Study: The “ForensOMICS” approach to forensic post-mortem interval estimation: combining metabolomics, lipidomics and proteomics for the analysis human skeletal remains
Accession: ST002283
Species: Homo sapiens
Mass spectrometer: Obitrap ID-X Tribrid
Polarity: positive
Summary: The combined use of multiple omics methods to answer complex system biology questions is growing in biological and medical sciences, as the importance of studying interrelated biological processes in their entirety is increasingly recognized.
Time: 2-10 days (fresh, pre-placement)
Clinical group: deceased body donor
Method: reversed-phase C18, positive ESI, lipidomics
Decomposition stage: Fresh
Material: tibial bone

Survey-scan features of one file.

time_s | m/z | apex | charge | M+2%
212 | 830.6359 | 2.9e6 | - | -
212 | 702.2151 | 2.1e6 | 1 | 52
212 | 730.2466 | 1.4e6 | 1 | 47
212 | 946.1558 | 7.8e5 | - | -
212 | 509.7000 | 7.2e5 | - | -
214 | 831.6396 | 1.7e6 | - | -
214 | 858.6636 | 1.2e6 | 1 | -
214 | 672.5407 | 6.6e5 | - | -
216 | 856.6514 | 4.0e6 | 1 | -
216 | 700.5367 | 2.5e6 | 1 | -
216 | 672.5051 | 1.9e6 | - | -
216 | 884.6825 | 1.0e6 | 1 | -
218 | 668.5473 | 2.3e6 | - | -
218 | 698.5214 | 1.7e6 | - | -
218 | 577.7451 | 1.5e6 | - | -
218 | 554.0604 | 1.1e6 | - | -
218 | 496.4223 | 1.1e6 | - | -
218 | 800.5626 | 8.7e5 | - | -
218 | 568.4017 | 8.7e5 | - | -
218 | 598.0868 | 6.7e5 | - | -
219 | 816.6421 | 3.8e6 | 1 | 13
220 | 726.5539 | 1.2e6 | 1 | -
220 | 699.5246 | 6.9e5 | - | -
223 | 436.3435 | 1.0e6 | - | -
223 | 391.2859 | 7.5e5 | - | -
224 | 772.6159 | 3.3e6 | 1 | 10
224 | 694.5630 | 1.5e6 | 1 | -
224 | 669.5507 | 8.8e5 | - | -
224 | 934.6416 | 8.5e5 | 1 | -
224 | 962.6741 | 6.6e5 | 1 | -
226 | 826.6412 | 7.2e5 | - | -
227 | 640.5157 | 1.1e6 | - | -
228 | 870.6283 | 8.9e5 | - | -
228 | 667.5348 | 8.3e5 | - | -
228 | 643.4068 | 8.3e5 | - | -
228 | 784.5938 | 7.8e5 | 1 | -
228 | 643.4557 | 7.3e5 | - | -
228 | 703.4768 | 7.0e5 | - | -
228 | 371.3170 | 1.1e6 | 1 | -
229 | 972.7708 | 1.1e6 | 1 | -
229 | 1010.7487 | 9.2e5 | - | -
230 | 977.7280 | 4.2e6 | 1 | 12
230 | 671.4871 | 2.7e6 | 1 | -
230 | 838.6404 | 1.8e6 | 1 | -
230 | 487.3620 | 1.6e6 | 1 | -
230 | 1001.7277 | 1.6e6 | 1 | -
230 | 443.3358 | 1.4e6 | - | -
230 | 531.3879 | 1.3e6 | 1 | -
230 | 859.5908 | 1.3e6 | - | -
230 | 997.6969 | 1.1e6 | - | -
230 | 999.7118 | 1.1e6 | 1 | -
230 | 473.3462 | 1.1e6 | - | -
230 | 575.4143 | 1.0e6 | - | -
230 | 985.7340 | 9.8e5 | 1 | -
230 | 902.1276 | 9.2e5 | - | -
230 | 826.6038 | 7.6e5 | 1 | -
230 | 1014.7798 | 7.3e5 | 1 | -
230 | 1015.7058 | 7.3e5 | 1 | -
230 | 973.6972 | 7.0e5 | - | -
230 | 1003.7426 | 3.5e6 | - | -
230 | 728.5899 | 2.1e6 | 1 | -
230 | 814.6408 | 1.9e6 | 1 | -
230 | 861.6060 | 1.6e6 | 1 | 21
230 | 691.5126 | 1.5e6 | 1 | -
230 | 812.6247 | 1.4e6 | - | -
230 | 996.7702 | 1.3e6 | - | -
230 | 815.5656 | 1.2e6 | 1 | -
230 | 817.5803 | 1.1e6 | 1 | -
230 | 991.7124 | 8.3e5 | - | -
230 | 968.7389 | 7.7e5 | - | -
230 | 989.6878 | 7.1e5 | - | -
230 | 665.4973 | 7.0e5 | - | -
230 | 1013.6918 | 6.5e5 | - | -
231 | 367.3374 | 3.1e6 | 1 | -
231 | 666.5316 | 2.0e6 | - | -
231 | 854.6350 | 1.9e6 | 1 | -
231 | 673.5014 | 1.9e6 | 1 | -
231 | 810.6095 | 1.8e6 | 1 | -
231 | 998.7861 | 1.8e6 | 1 | -
231 | 819.5959 | 1.8e6 | 1 | -
231 | 647.4868 | 1.7e6 | 1 | -
231 | 551.3929 | 1.7e6 | 1 | -
231 | 845.6121 | 1.6e6 | - | -
231 | 828.6195 | 1.5e6 | - | -
231 | 833.5749 | 1.2e6 | 1 | -
231 | 1019.7375 | 1.1e6 | 1 | -
231 | 830.6347 | 1.1e6 | 1 | -
231 | 1017.7224 | 1.1e6 | 1 | -
231 | 975.7140 | 1.1e6 | 1 | -
231 | 776.5764 | 1.1e6 | 1 | -
231 | 399.3096 | 9.1e5 | - | -
231 | 663.4817 | 8.6e5 | - | -
231 | 984.7313 | 8.1e5 | - | -
231 | 669.4719 | 8.0e5 | - | -
231 | 649.5023 | 7.9e5 | - | -
231 | 429.3199 | 7.9e5 | - | -
231 | 970.7547 | 7.6e5 | 1 | -
231 | 983.7184 | 6.8e5 | - | -
231 | 798.6092 | 6.6e5 | - | -
231 | 990.7242 | 6.6e5 | - | -
231 | 852.6194 | 1.1e6 | 1 | -
231 | 882.6664 | 1.0e6 | - | -
231 | 1012.7651 | 9.5e5 | 1 | -
231 | 808.5944 | 7.6e5 | - | -
231 | 868.6505 | 7.2e5 | 1 | -
231 | 878.6385 | 6.8e5 | - | -
232 | 1004.7473 | 2.2e6 | 1 | -
232 | 841.6591 | 9.6e5 | - | -
232 | 813.6281 | 8.1e5 | - | -
232 | 619.4403 | 7.5e5 | - | -
232 | 969.6668 | 6.8e5 | - | -
232 | 966.7230 | 8.5e5 | 1 | -
232 | 829.6232 | 8.0e5 | - | -
232 | 997.7743 | 7.4e5 | - | -
235 | 840.6558 | 2.1e6 | - | -
235 | 670.5625 | 1.8e6 | 1 | 16
235 | 684.5641 | 1.5e6 | 1 | -
235 | 642.5312 | 1.4e6 | 1 | 26
235 | 836.6261 | 1.2e6 | 1 | -
235 | 401.3429 | 1.1e6 | - | -
235 | 823.6575 | 9.7e5 | 1 | -
235 | 846.6164 | 9.3e5 | - | -
235 | 842.6704 | 8.8e5 | 1 | -
235 | 995.7584 | 8.6e5 | - | -
235 | 656.5106 | 7.8e5 | - | -
236 | 868.6876 | 8.0e5 | 1 | -
239 | 696.5785 | 2.2e6 | 1 | 28
239 | 368.4266 | 1.8e6 | 1 | -
242 | 534.3716 | 9.8e5 | 1 | -
242 | 640.5373 | 1.2e6 | 1 | -
242 | 508.4585 | 9.3e5 | 1 | -
242 | 682.5273 | 9.2e5 | - | -
243 | 684.5412 | 1.2e6 | 1 | -
249 | 596.5107 | 9.7e5 | 1 | -
251 | 710.5579 | 2.0e6 | 1 | -
251 | 866.6726 | 1.1e6 | - | -
251 | 844.0859 | 1.1e6 | - | -
251 | 749.0394 | 1.0e6 | - | -
251 | 466.4116 | 9.6e5 | - | -
251 | 965.7160 | 8.5e5 | - | -
251 | 566.5002 | 8.1e5 | - | -
251 | 690.9976 | 7.7e5 | - | -
251 | 612.7623 | 7.2e5 | - | -
251 | 744.5860 | 7.1e5 | - | -
251 | 735.0239 | 6.8e5 | - | -
253 | 839.6438 | 8.7e5 | - | -
253 | 867.6758 | 7.5e5 | - | -
255 | 804.2651 | 1.6e6 | 1 | 52
255 | 923.6391 | 1.1e6 | - | -
255 | 616.9610 | 8.0e5 | - | -
255 | 612.4284 | 6.9e5 | - | -
256 | 776.2339 | 1.8e6 | 1 | 67
256 | 844.0864 | 1.2e6 | - | -
256 | 1020.7714 | 9.5e5 | - | -
256 | 814.5781 | 2.0e6 | - | -
256 | 552.4848 | 1.1e6 | 1 | -
256 | 593.0898 | 9.8e5 | - | -
256 | 510.4379 | 8.4e5 | - | -
256 | 557.4456 | 8.3e5 | - | -
256 | 378.3595 | 8.1e5 | - | -
256 | 680.8079 | 6.8e5 | - | -
259 | 464.3749 | 4.1e6 | 1 | -
259 | 420.3207 | 7.2e5 | - | -
259 | 992.7440 | 3.0e6 | - | -
259 | 1080.7992 | 1.8e6 | - | -
259 | 879.6131 | 1.4e6 | - | -
259 | 1096.7941 | 1.1e6 | - | -
259 | 865.5976 | 1.0e6 | 1 | -
259 | 626.5363 | 8.0e5 | 1 | -
259 | 817.6457 | 6.8e5 | - | -
259 | 552.6877 | 6.7e5 | - | -
259 | 945.6541 | 6.6e5 | 1 | -
259 | 621.3943 | 6.6e5 | 2 | -
260 | 836.0890 | 2.7e6 | - | -
260 | 800.0605 | 2.2e6 | - | -
260 | 572.4334 | 1.6e6 | - | -
260 | 466.4117 | 8.5e5 | - | -
260 | 902.6308 | 6.8e5 | - | -
261 | 640.5160 | 1.2e6 | - | -
264 | 640.1965 | 1.1e6 | 1 | 39
265 | 612.1647 | 1.9e6 | 1 | 40
265 | 624.5210 | 1.0e6 | - | -
268 | 670.5627 | 4.3e6 | 1 | -
268 | 419.3172 | 2.6e6 | - | -
268 | 642.5318 | 2.3e6 | 1 | -
268 | 647.4868 | 1.8e6 | 1 | -
268 | 993.7473 | 1.8e6 | - | -
268 | 876.6614 | 1.7e6 | - | -
268 | 964.7152 | 1.5e6 | - | -
268 | 1169.8571 | 1.3e6 | - | -
268 | 858.6043 | 1.1e6 | - | -
268 | 1140.8218 | 1.1e6 | - | -
268 | 924.1421 | 9.7e5 | 2 | -
268 | 1184.8478 | 9.5e5 | - | -
273 | 673.5018 | 3.4e6 | 1 | -
273 | 666.5316 | 2.6e6 | - | -
273 | 695.5662 | 1.6e6 | - | -
273 | 672.4907 | 1.2e6 | - | -
273 | 622.4405 | 1.1e6 | - | -
273 | 923.6388 | 9.2e5 | - | -
273 | 865.5968 | 7.8e5 | - | -
273 | 558.4177 | 7.2e5 | - | -
273 | 584.4744 | 6.8e5 | - | -
274 | 799.5592 | 1.9e6 | - | -
274 | 441.2990 | 1.0e6 | 1 | -
274 | 605.4785 | 9.0e5 | - | -
274 | 552.1975 | 9.0e5 | 1 | 31
274 | 822.5746 | 7.8e5 | - | -
276 | 650.5367 | 1.5e6 | - | -
276 | 422.3855 | 8.5e5 | - | -
276 | 534.3881 | 6.8e5 | - | -
280 | 694.5630 | 4.2e6 | - | -
280 | 835.5870 | 4.0e6 | - | -
280 | 948.7186 | 3.2e6 | - | -
280 | 702.5375 | 3.0e6 | - | -
280 | 1036.7717 | 3.0e6 | 1 | 25
280 | 857.6001 | 2.9e6 | 2 | -
280 | 1168.8511 | 2.7e6 | 1 | -
280 | 1124.8245 | 2.6e6 | 1 | 25
280 | 1080.7988 | 2.6e6 | 1 | -
280 | 860.6673 | 2.3e6 | 1 | -
280 | 994.7544 | 2.2e6 | - | -
280 | 746.5638 | 2.1e6 | - | -
280 | 644.4954 | 2.0e6 | - | -
280 | 879.6123 | 1.9e6 | 2 | -
280 | 816.6418 | 1.9e6 | 1 | -
280 | 1052.7669 | 1.7e6 | 1 | -
280 | 1008.7397 | 1.7e6 | 1 | 63
280 | 920.6870 | 1.7e6 | 1 | -
280 | 756.6357 | 1.7e6 | 1 | -
280 | 976.7440 | 1.7e6 | 1 | -
280 | 902.1280 | 1.6e6 | - | -
280 | 866.0990 | 1.4e6 | - | -
280 | 905.6956 | 1.4e6 | - | -
280 | 1096.7935 | 1.4e6 | 1 | -
280 | 950.7276 | 1.4e6 | - | -
280 | 788.6103 | 1.3e6 | - | -
280 | 1004.7755 | 1.3e6 | 1 | -
280 | 800.5621 | 1.2e6 | - | -
280 | 1140.8200 | 1.2e6 | 1 | -
280 | 1184.8456 | 1.2e6 | - | -
280 | 667.5348 | 1.1e6 | - | -
280 | 678.5675 | 1.1e6 | - | -
280 | 659.5147 | 1.1e6 | - | -
280 | 924.1406 | 1.0e6 | - | -
280 | 1002.7586 | 1.0e6 | - | -
280 | 877.6640 | 1.0e6 | - | -
280 | 652.5518 | 1.0e6 | - | -
280 | 793.0657 | 9.8e5 | - | -
280 | 815.0786 | 9.6e5 | - | -
280 | 698.5865 | 9.5e5 | - | -
280 | 945.6540 | 9.4e5 | 2 | -
280 | 822.5741 | 8.9e5 | - | -
280 | 844.5909 | 8.8e5 | - | -
280 | 960.7482 | 8.6e5 | - | -
280 | 700.5580 | 7.8e5 | - | -
280 | 902.6297 | 7.5e5 | - | -
280 | 651.5400 | 7.4e5 | - | -
280 | 665.7980 | 7.0e5 | - | -
280 | 797.4983 | 6.9e5 | - | -
280 | 833.6382 | 6.8e5 | - | -
280 | 753.9739 | 6.7e5 | - | -
280 | 1153.7214 | 6.7e5 | 1 | -
282 | 814.5783 | 1.7e6 | - | -
282 | 923.6394 | 1.1e6 | - | -
282 | 510.4379 | 8.0e5 | - | -
282 | 703.5408 | 7.7e5 | - | -
282 | 719.5714 | 7.2e5 | - | -
283 | 865.5971 | 8.4e5 | - | -
284 | 730.6196 | 7.8e5 | 1 | -
286 | 629.4750 | 8.8e5 | 1 | -
287 | 840.6548 | 3.0e6 | 1 | -
287 | 826.6405 | 1.2e6 | - | -
287 | 973.6969 | 1.2e6 | - | -
287 | 1001.7266 | 1.1e6 | - | -
287 | 854.6344 | 1.0e6 | 1 | -
287 | 1012.7645 | 7.6e5 | 1 | -
287 | 702.5895 | 7.0e5 | - | -
287 | 822.6087 | 7.0e5 | 1 | -
287 | 830.6330 | 6.9e5 | - | -
287 | 589.4834 | 6.9e5 | - | -
288 | 810.6095 | 2.9e6 | 1 | -
288 | 968.7392 | 2.5e6 | 1 | -
288 | 728.6033 | 1.8e6 | 1 | -
288 | 815.5656 | 1.8e6 | 1 | -
288 | 794.6149 | 1.8e6 | 1 | -
288 | 950.7288 | 1.7e6 | - | -
288 | 671.4872 | 1.6e6 | - | -
288 | 1010.7487 | 1.5e6 | 1 | -
288 | 531.3878 | 1.5e6 | - | -
288 | 997.6974 | 1.5e6 | 1 | -
288 | 824.6248 | 1.4e6 | 1 | -
288 | 954.7596 | 1.4e6 | 1 | -
288 | 487.3621 | 1.3e6 | - | -
288 | 856.6502 | 1.3e6 | 1 | -
288 | 768.5988 | 1.2e6 | 1 | -
288 | 974.7291 | 1.2e6 | - | -
288 | 1013.6915 | 1.2e6 | 1 | -
288 | 986.7458 | 1.1e6 | 1 | -
288 | 984.7299 | 1.1e6 | - | -
288 | 975.7173 | 1.1e6 | - | -
288 | 575.4138 | 1.1e6 | 1 | -
288 | 619.4401 | 1.1e6 | - | -
288 | 989.6880 | 1.1e6 | - | -
288 | 517.3724 | 1.1e6 | - | -
288 | 850.6412 | 1.0e6 | 1 | -
288 | 953.6697 | 1.0e6 | - | -
288 | 819.5937 | 1.0e6 | 1 | -
288 | 942.7226 | 9.9e5 | 1 | -
288 | 766.5840 | 9.7e5 | - | -
288 | 882.6660 | 9.6e5 | - | -
288 | 884.6820 | 9.3e5 | - | -
288 | 868.6504 | 9.0e5 | - | -
288 | 798.6092 | 8.8e5 | 1 | -
288 | 940.7060 | 8.7e5 | - | -
288 | 896.6817 | 8.5e5 | 1 | -
288 | 829.5800 | 8.3e5 | - | -
288 | 773.5543 | 8.0e5 | 1 | -
288 | 1041.7254 | 7.8e5 | - | -
288 | 972.7143 | 7.7e5 | - | -
288 | 880.6508 | 7.7e5 | 1 | -
288 | 894.6661 | 7.6e5 | 1 | -
288 | 878.6389 | 7.5e5 | - | -
288 | 734.5626 | 7.4e5 | - | -
288 | 792.6005 | 7.4e5 | - | -
288 | 971.6795 | 7.4e5 | - | -
288 | 784.5930 | 7.2e5 | 1 | -
288 | 1038.7802 | 7.1e5 | - | -
288 | 873.6062 | 6.7e5 | - | -
288 | 828.6178 | 6.6e5 | 1 | -
288 | 859.5910 | 6.5e5 | - | -
289 | 817.5804 | 2.8e6 | 1 | -
289 | 970.7536 | 1.4e6 | 1 | -
289 | 655.4918 | 1.2e6 | 1 | -
289 | 872.6822 | 1.2e6 | 1 | -
289 | 955.6856 | 7.9e5 | - | -
289 | 927.7328 | 7.3e5 | - | -
289 | 958.7340 | 7.1e5 | - | -
289 | 861.6058 | 7.0e5 | - | -
289 | 924.7128 | 7.0e5 | - | -
289 | 870.6659 | 6.7e5 | - | -
289 | 843.5936 | 3.4e6 | 1 | -
289 | 836.6255 | 2.6e6 | 1 | -
289 | 733.5590 | 1.8e6 | - | -
289 | 985.7339 | 1.5e6 | - | -
289 | 605.4777 | 1.4e6 | 1 | -
289 | 841.5804 | 1.3e6 | 1 | -
289 | 898.6976 | 1.2e6 | - | -
289 | 631.4933 | 1.2e6 | 1 | -
289 | 443.3359 | 9.8e5 | - | -
289 | 981.7010 | 8.7e5 | 1 | -
289 | 782.6149 | 8.6e5 | 1 | -
289 | 647.4864 | 8.2e5 | - | -
289 | 675.5176 | 8.2e5 | - | -
289 | 628.4641 | 8.1e5 | - | -
289 | 831.5959 | 7.8e5 | - | -
289 | 383.3323 | 6.9e5 | - | -
289 | 998.7842 | 6.8e5 | - | -
289 | 858.6633 | 6.7e5 | - | -
292 | 866.6717 | 3.1e6 | 1 | -
292 | 999.7116 | 2.6e6 | 1 | -
292 | 1022.7868 | 2.5e6 | 1 | 38
292 | 1168.8514 | 1.8e6 | 1 | 24
292 | 864.6567 | 1.7e6 | 1 | -
292 | 964.7114 | 1.7e6 | - | -
292 | 959.7192 | 1.6e6 | - | -
292 | 650.5367 | 1.5e6 | 1 | -
292 | 1052.7670 | 1.5e6 | 1 | 25
292 | 957.7010 | 1.5e6 | 1 | -
292 | 808.6305 | 1.2e6 | - | -
292 | 926.7288 | 1.2e6 | - | -
292 | 1140.8200 | 1.1e6 | 1 | -
292 | 1009.7405 | 9.9e5 | - | -
292 | 627.4609 | 9.5e5 | - | -
292 | 945.6562 | 9.4e5 | - | -
292 | 1097.7976 | 9.1e5 | - | -
292 | 900.7111 | 8.1e5 | 1 | -
292 | 982.7894 | 7.9e5 | 1 | -
292 | 1020.7694 | 7.7e5 | - | -
292 | 899.7013 | 7.6e5 | - | -
292 | 842.6692 | 7.5e5 | - | -
292 | 663.4657 | 7.5e5 | - | -
293 | 520.4372 | 7.1e5 | - | -
295 | 508.4372 | 2.1e6 | 1 | -
297 | 463.3797 | 7.3e5 | - | -
302 | 1125.8285 | 9.8e5 | - | -
303 | 1038.7800 | 7.4e5 | - | -
303 | 776.5767 | 1.0e6 | - | -
303 | 554.0606 | 1.0e6 | - | -
303 | 510.4377 | 6.6e5 | - | -
308 | 1168.8520 | 1.5e6 | - | -
308 | 982.7894 | 9.3e5 | - | -
309 | 539.7199 | 8.1e5 | - | -
309 | 378.3595 | 8.1e5 | - | -
309 | 990.7963 | 7.0e5 | - | -
310 | 980.7756 | 2.4e6 | - | -
310 | 1124.8256 | 2.1e6 | - | -
310 | 702.5378 | 2.0e6 | - | -
310 | 1036.7724 | 1.9e6 | - | -
310 | 1006.7917 | 1.8e6 | - | -
